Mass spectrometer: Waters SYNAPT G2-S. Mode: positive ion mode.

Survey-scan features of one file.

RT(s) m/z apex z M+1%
1395 694.146 4.1e2 1 41
1395 873.233 3.7e2 - -
1396 612.472 4.6e2 - -
1396 947.234 3.6e2 - -
1397 703.503 5.6e2 - -
1397 610.148 4.2e2 - -
1399 659.479 6.6e2 - -
1399 711.166 5.7e2 - -
1399 1020.725 4.4e2 - -
1399 615.457 4.4e2 - -
1400 686.172 7.1e2 - -
1400 948.249 3.7e2 - -
1400 487.484 3.6e2 - -
1400 657.504 5.2e2 - -
1400 759.184 7.2e2 1 34
1400 139.995 6.7e2 - -
1400 875.216 3.6e2 - -
1401 693.139 4.8e2 - -
1401 501.029 4.4e2 - -
1401 846.608 3.6e2 - -
1401 874.231 3.5e2 - -
1401 833.204 4.7e2 1 76
1401 421.331 4.4e2 - -
1401 874.219 4.6e2 - -
1401 716.513 4.5e2 - -
1402 892.497 4.6e2 - -
1402 497.036 4.3e2 - -
1402 1025.573 3.7e2 - -
1402 876.617 4.1e2 - -
1402 730.540 3.9e2 - -
1402 832.205 5.2e2 - -
1402 388.375 4.5e2 - -
1402 610.152 4.1e2 - -
1402 687.509 4.0e2 - -
1403 936.511 3.9e2 - -
1404 833.196 4.7e2 - -
1404 182.182 3.9e2 - -
1405 672.492 3.8e2 - -
1405 848.471 3.8e2 - -
1405 760.177 4.6e2 - -
1405 832.196 4.4e2 - -
1405 515.511 4.3e2 - -
1407 730.536 5.3e2 - -
1408 368.407 4.6e2 - -
1408 482.380 6.3e2 1 43
1408 833.595 3.8e2 - -
1408 540.421 5.4e2 - -
1408 496.399 5.2e2 - -
1408 702.522 4.3e2 - -
1408 686.177 4.1e2 - -
1409 685.155 3.9e2 - -
1409 657.499 6.6e2 - -
1409 980.543 5.7e2 - -
1409 832.203 4.2e2 - -
1410 687.167 5.5e2 - -
1410 421.330 5.3e2 1 24
1410 759.194 4.3e2 - -
1410 460.456 4.0e2 - -
1410 628.467 6.1e2 - -
1411 693.143 3.6e2 - -
1411 802.585 4.8e2 - -
1412 612.474 5.9e2 1 37
1412 730.532 4.1e2 - -
1412 717.520 3.9e2 - -
1412 570.432 5.1e2 - -
1412 936.518 4.3e2 - -
1412 746.550 3.5e2 - -
1412 834.195 3.6e2 - -
1412 848.589 4.0e2 - -
1412 892.491 3.7e2 - -
1412 789.579 7.1e2 - -
1412 873.223 4.8e2 - -
1413 540.419 5.5e2 - -
1413 584.444 5.4e2 - -
1413 570.429 5.0e2 - -
1413 758.188 4.1e2 - -
1415 947.231 4.2e2 - -
1415 610.152 3.8e2 - -
1415 239.136 3.5e2 - -
1415 711.173 5.6e2 - -
1415 526.406 4.3e2 - -
1416 760.547 6.5e2 - -
1416 693.145 5.5e2 - -
1416 335.325 3.6e2 - -
1416 241.262 5.9e2 - -
1416 789.563 5.3e2 - -
1416 892.500 4.0e2 - -
1416 657.501 6.4e2 - -
1416 768.210 5.9e2 - -
1416 804.562 4.9e2 - -
1416 832.596 4.0e2 - -
1416 332.290 3.9e2 - -
1417 362.352 6.1e2 - -
1417 761.542 4.3e2 - -
1417 628.468 6.4e2 - -
1417 716.510 5.6e2 - -
1418 368.409 3.9e2 - -
1418 711.175 5.4e2 - -
1418 980.553 4.0e2 - -
1418 873.227 5.3e2 - -
